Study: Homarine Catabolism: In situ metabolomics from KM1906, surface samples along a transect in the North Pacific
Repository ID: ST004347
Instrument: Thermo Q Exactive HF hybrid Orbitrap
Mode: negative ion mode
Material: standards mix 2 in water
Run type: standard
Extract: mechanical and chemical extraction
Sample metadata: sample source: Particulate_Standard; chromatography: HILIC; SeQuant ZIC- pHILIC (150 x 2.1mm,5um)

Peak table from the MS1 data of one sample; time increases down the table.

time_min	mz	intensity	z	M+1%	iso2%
17.60	133.051	8.5e4	-	-	-
17.60	93.008	8.4e4	-	-	-
17.60	114.019	8.3e4	-	-	-
17.60	65.997	8.2e4	-	-	-
17.60	276.839	7.6e4	-	-	-
17.60	66.009	7.3e4	-	-	-
17.60	196.922	6.7e4	-	-	-
17.60	111.019	4.1e4	-	-	-
17.62	278.872	1.7e5	-	-	-
17.62	318.852	1.1e5	-	-	-
17.62	300.854	9.2e4	-	-	-
17.62	206.163	4.5e4	-	-	-
17.63	240.896	1.1e5	-	-	-
17.63	90.009	4.8e4	-	-	-
17.65	260.861	3.0e5	-	-	-
17.65	139.432	1.1e5	-	-	-
17.66	260.874	1.3e5	-	-	-
17.66	337.907	7.6e4	-	-	-
17.68	146.920	7.6e4	-	-	-
17.68	123.919	4.9e4	-	-	-
17.69	198.905	8.7e4	-	-	-
17.69	294.850	6.2e4	-	-	-
17.71	167.927	1.1e5	-	-	-
17.71	139.930	1.0e5	-	-	-
17.72	100.985	2.2e5	-	-	-
17.74	135.035	5.3e4	-	-	-
17.77	146.024	5.5e4	-	-	-
17.77	134.986	5.0e4	-	-	-
17.78	80.916	6.7e4	-	-	-
17.78	61.037	5.0e4	-	-	-
17.78	107.049	4.7e4	-	-	-
17.81	142.962	8.0e4	-	-	-
17.81	111.055	7.2e4	-	-	-
17.83	99.019	8.6e4	-	-	-
17.83	222.930	5.8e4	-	-	-
17.83	206.163	4.1e4	-	-	-
17.84	283.630	5.6e4	-	-	-
17.87	141.966	7.1e4	-	-	-
17.87	157.000	5.4e4	-	-	-
17.89	214.934	7.6e4	-	-	-
17.89	258.921	5.9e4	-	-	-
17.90	122.035	2.2e5	-	-	-
17.90	66.009	2.1e5	-	-	-
17.90	107.024	1.5e5	-	-	-
17.90	108.019	1.2e5	-	-	-
17.90	177.078	1.2e5	-	-	-
17.90	125.035	1.2e5	-	-	-
17.90	173.082	1.1e5	-	-	-
17.90	187.062	8.5e4	-	-	-
17.90	272.925	8.5e4	-	-	-
17.90	189.078	7.3e4	-	-	-
17.90	152.046	6.5e4	-	-	-
17.90	67.029	6.2e4	-	-	-
17.90	112.998	6.1e4	-	-	-
17.90	115.003	5.4e4	-	-	-
17.90	134.071	4.4e4	-	-	-
17.92	68.013	3.0e5	-	-	-
17.92	145.051	2.9e5	-	-	-
17.92	65.013	2.5e5	-	-	-
17.92	148.051	2.5e5	-	-	-
17.92	136.051	2.5e5	-	-	-
17.92	82.029	2.3e5	-	-	-
17.92	65.997	1.5e5	-	-	-
17.92	82.040	1.3e5	-	-	-
17.92	159.067	1.3e5	-	-	-
17.92	138.066	1.1e5	-	-	-
17.92	186.078	9.3e4	-	-	-
17.92	149.046	8.1e4	-	-	-
17.92	114.019	7.6e4	-	-	-
17.92	111.019	7.5e4	-	-	-
17.92	166.952	7.5e4	-	-	-
17.92	97.040	7.0e4	-	-	-
17.92	160.051	5.7e4	-	-	-
17.93	337.906	5.4e4	-	-	-
17.93	161.046	4.9e4	-	-	-
17.96	164.939	5.1e4	-	-	-
17.96	114.934	3.7e4	-	-	-
17.98	174.974	7.4e4	-	-	-
17.99	102.027	8.2e4	-	-	-
17.99	134.985	5.1e4	-	-	-
18.01	112.998	6.2e4	-	-	-
18.01	215.082	4.2e4	-	-	-
18.01	152.035	4.0e4	-	-	-
18.02	118.040	1.6e5	-	-	-
18.02	124.051	1.1e5	-	-	-
18.02	227.006	1.1e5	-	-	-
18.02	189.078	1.1e5	-	-	-
18.02	173.046	6.4e4	-	-	-
18.02	116.019	5.4e4	-	-	-
18.04	61.001	1.9e5	-	-	-
18.04	80.011	7.7e4	-	-	-
18.05	215.068	5.0e4	-	-	-
18.05	296.898	4.8e4	-	-	-
18.08	148.051	2.3e5	-	-	-
18.08	137.035	8.6e4	-	-	-
18.08	180.958	5.9e4	-	-	-
18.10	131.035	2.3e5	-	-	-
18.10	147.067	1.1e5	-	-	-
18.11	249.971	5.7e4	-	-	-
18.13	325.185	6.1e4	-	-	-
18.13	133.059	4.3e4	-	-	-
18.14	172.007	5.8e4	-	-	-
18.14	258.922	5.3e4	-	-	-
18.16	188.954	6.0e4	-	-	-
18.16	71.013	5.5e4	-	-	-
18.19	61.027	5.9e4	-	-	-
18.19	206.163	4.5e4	-	-	-
18.19	112.998	4.4e4	-	-	-
18.20	61.036	6.0e4	-	-	-
18.20	214.934	5.7e4	-	-	-
18.20	99.019	4.8e4	-	-	-
18.20	116.019	4.6e4	-	-	-
18.22	187.062	8.5e4	-	-	-
18.22	146.072	5.8e4	-	-	-
18.22	144.056	5.6e4	-	-	-
18.22	108.019	5.6e4	-	-	-
18.22	160.051	5.3e4	-	-	-
18.22	143.070	4.8e4	-	-	-
18.23	146.024	5.9e4	-	-	-
18.25	105.045	1.9e5	-	-	-
18.25	133.051	1.4e5	-	-	-
18.25	146.035	6.7e4	-	-	-
18.25	196.448	3.9e4	-	-	-
18.27	61.018	3.2e5	-	-	-
18.27	211.912	2.6e5	-	-	-
18.27	230.967	6.5e4	-	-	-
18.28	212.240	1.4e5	-	-	-
18.28	102.027	6.3e4	-	-	-
18.28	134.985	4.7e4	-	-	-
18.28	123.867	4.0e4	-	-	-
18.30	238.949	7.7e4	-	-	-
18.30	195.947	5.9e4	-	-	-
18.31	172.007	5.4e4	-	-	-
18.31	119.024	4.6e4	-	-	-
18.33	237.124	4.4e4	-	-	-
18.34	74.958	3.9e4	-	-	-
18.39	81.045	2.0e5	-	-	-
18.39	93.008	1.7e5	-	-	-
18.39	111.055	1.3e5	-	-	-
18.39	222.930	9.0e4	-	-	-
18.39	134.071	8.4e4	-	-	-
18.39	114.019	8.2e4	-	-	-
18.39	227.058	8.0e4	-	-	-
18.39	111.019	7.4e4	-	-	-
18.39	100.039	7.1e4	-	-	-
18.39	257.948	5.2e4	-	-	-
18.40	141.000	2.7e5	-	-	-
18.40	61.001	1.7e5	-	-	-
18.40	138.913	5.5e4	-	-	-
18.40	219.175	5.4e4	-	-	-
18.40	263.912	5.0e4	-	-	-
18.42	212.017	1.1e5	-	-	-
18.42	93.019	7.7e4	-	-	-
18.42	206.163	6.6e4	-	-	-
18.42	146.072	6.4e4	-	-	-
18.42	123.843	3.7e4	-	-	-
18.43	136.979	7.2e4	-	-	-
18.43	151.039	5.1e4	-	-	-
18.45	358.838	9.8e4	-	-	-
18.45	177.078	8.8e4	-	-	-
18.45	340.828	6.8e4	-	-	-
18.45	135.035	6.2e4	-	-	-
18.46	178.915	2.3e5	-	-	-
18.46	112.998	8.1e4	-	-	-
18.46	102.027	7.4e4	-	-	-
18.46	230.967	6.5e4	-	-	-
18.46	157.000	4.9e4	-	-	-
18.48	136.051	3.5e5	-	-	-
18.48	92.024	3.5e5	-	-	-
18.48	148.051	3.5e5	-	-	-
18.48	122.035	3.0e5	-	-	-
18.48	66.009	2.9e5	-	-	-
18.48	82.029	2.8e5	-	-	-
18.48	131.035	2.4e5	-	-	-
18.48	82.040	2.0e5	-	-	-
18.48	95.024	1.9e5	-	-	-
18.48	107.024	1.9e5	-	-	-
18.48	117.091	1.2e5	-	-	-
18.48	189.078	1.1e5	-	-	-
18.48	90.009	9.2e4	-	-	-
18.48	160.051	8.8e4	-	-	-
18.48	220.945	8.1e4	-	-	-
18.48	152.046	7.9e4	-	-	-
18.48	173.083	6.5e4	-	-	-
18.49	318.858	1.6e5	-	-	-
18.49	227.008	1.0e5	-	-	-
18.49	116.019	5.2e4	-	-	-
18.49	146.024	4.9e4	-	-	-
18.51	61.001	2.3e5	-	-	-
18.51	214.934	6.3e4	-	-	-
18.51	165.041	4.4e4	-	-	-
18.52	137.035	9.1e4	-	-	-
18.52	123.914	4.9e4	-	-	-
18.54	215.082	5.6e4	-	-	-
18.55	174.954	8.2e4	-	-	-
18.55	250.922	7.1e4	-	-	-
18.55	165.019	7.1e4	-	-	-
18.55	155.946	6.6e4	-	-	-
18.57	212.017	1.1e5	-	-	-
18.57	164.939	6.7e4	-	-	-
